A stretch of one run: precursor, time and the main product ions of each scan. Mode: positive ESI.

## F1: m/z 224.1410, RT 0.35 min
masses = { 58.065, 60.082, 79.054, 91.055, 93.070, 94.072, 97.968, 101.950, 119.051, 121.065, 122.066, 137.965, 141.937, 141.959, 153.913, 165.055, 165.914, 166.060, 167.914, 169.906, 182.961 };
heights = { 4, 3, 6, 3, 33, 2, 8, 4, 3, 33, 3, 3, 2, 3, 2, 100, 3, 11, 6, 4, 3 };

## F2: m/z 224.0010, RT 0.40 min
masses = { 58.065, 79.054, 93.070, 94.074, 97.969, 101.951, 119.050, 120.055, 120.954, 121.066, 122.070, 138.964, 140.927, 141.957, 163.981, 165.055, 166.060, 166.960, 167.914, 168.954, 182.906, 182.961 };
heights = { 5, 5, 35, 3, 5, 5, 5, 2, 6, 32, 3, 6, 2, 2, 8, 100, 12, 24, 2, 5, 4, 4 };

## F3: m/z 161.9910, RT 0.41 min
masses = { 62.982, 72.046, 80.930, 82.014, 83.014, 84.010, 84.018, 84.955, 100.024, 121.959, 121.988, 123.963, 124.956 };
heights = { 2, 2, 2, 100, 12, 4, 3, 2, 4, 2, 2, 4, 19 };

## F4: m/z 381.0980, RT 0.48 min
masses = { 111.046, 129.054, 147.064, 193.072, 201.019, 204.087, 219.026, 229.052, 287.069 };
heights = { 18, 20, 22, 20, 100, 17, 79, 18, 27 };

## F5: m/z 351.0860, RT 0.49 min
masses = { 85.029, 97.029, 128.074, 130.086, 145.047, 171.070, 174.075, 191.102, 208.059, 226.071, 238.071, 245.054, 251.102, 256.075, 263.059, 269.113, 275.057, 281.117, 299.127, 317.133, 318.138, 335.150 };
heights = { 24, 13, 13, 12, 18, 11, 25, 10, 79, 10, 25, 24, 12, 20, 16, 98, 12, 17, 16, 100, 18, 20 };

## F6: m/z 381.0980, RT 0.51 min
masses = { 127.039, 150.950, 175.107, 191.957, 193.051, 201.016, 201.957, 203.082, 219.028, 219.135, 221.092, 226.986, 263.100, 269.979, 270.975, 288.986, 297.139, 306.997, 317.064, 337.165, 345.129, 347.129 };
heights = { 16, 41, 24, 21, 25, 59, 19, 22, 100, 20, 17, 31, 20, 16, 41, 46, 32, 27, 16, 58, 20, 23 };

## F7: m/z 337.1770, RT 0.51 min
masses = { 97.029, 111.045, 114.092, 130.051, 158.082, 175.108, 185.092, 187.108, 194.082, 208.061, 221.129, 226.071, 238.071, 253.119, 254.122, 255.131, 256.082, 265.119, 283.129, 301.140, 302.143, 319.150 };
heights = { 6, 7, 13, 6, 67, 11, 6, 6, 10, 53, 6, 7, 26, 86, 14, 6, 27, 10, 16, 100, 17, 18 };

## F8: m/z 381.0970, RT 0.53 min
masses = { 150.952, 153.021, 191.037, 201.015, 201.953, 219.024, 219.034, 226.983, 269.978, 270.974, 288.984, 305.009, 306.994 };
heights = { 11, 25, 13, 100, 14, 52, 33, 13, 13, 17, 19, 10, 22 };

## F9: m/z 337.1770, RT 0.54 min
masses = { 97.029, 114.093, 130.051, 158.082, 159.085, 175.108, 187.109, 194.082, 208.061, 209.063, 221.129, 226.071, 238.071, 253.118, 254.123, 255.131, 256.081, 265.117, 283.128, 301.140, 302.143, 319.150 };
heights = { 7, 12, 7, 63, 6, 12, 7, 7, 55, 7, 8, 7, 25, 85, 11, 8, 24, 11, 14, 100, 15, 18 };

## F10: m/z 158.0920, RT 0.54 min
masses = { 58.986, 67.994, 72.044, 76.997, 79.021, 84.044, 85.029, 86.004, 90.982, 96.081, 97.995, 98.992, 99.990, 102.056, 107.000, 107.999, 108.997, 111.094, 112.076, 116.007, 117.004, 130.088 };
heights = { 4, 7, 6, 16, 8, 6, 18, 19, 4, 5, 54, 11, 8, 4, 100, 12, 6, 22, 5, 59, 7, 21 };

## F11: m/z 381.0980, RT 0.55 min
masses = { 127.039, 153.021, 163.947, 191.042, 191.952, 201.009, 201.021, 218.975, 219.027, 226.982, 232.969, 242.985, 260.972, 268.975, 270.975, 278.067, 284.990, 287.077, 288.980, 288.997, 302.953, 306.993 };
heights = { 16, 21, 18, 22, 20, 33, 46, 19, 100, 49, 16, 16, 21, 18, 38, 20, 25, 18, 40, 20, 19, 37 };

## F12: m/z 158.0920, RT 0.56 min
masses = { 58.987, 67.993, 76.999, 79.022, 84.047, 85.029, 86.004, 97.995, 98.993, 99.990, 107.001, 107.999, 108.997, 111.093, 114.988, 116.006, 117.006, 130.049, 130.088, 137.003, 144.989 };
heights = { 3, 7, 15, 9, 2, 7, 14, 48, 9, 8, 100, 12, 7, 7, 7, 62, 8, 2, 9, 4, 5 };

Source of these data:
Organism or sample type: Camellia sinensis
Material: green tea
Study: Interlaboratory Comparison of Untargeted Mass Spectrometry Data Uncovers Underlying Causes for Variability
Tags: natural products, green tea, comparison
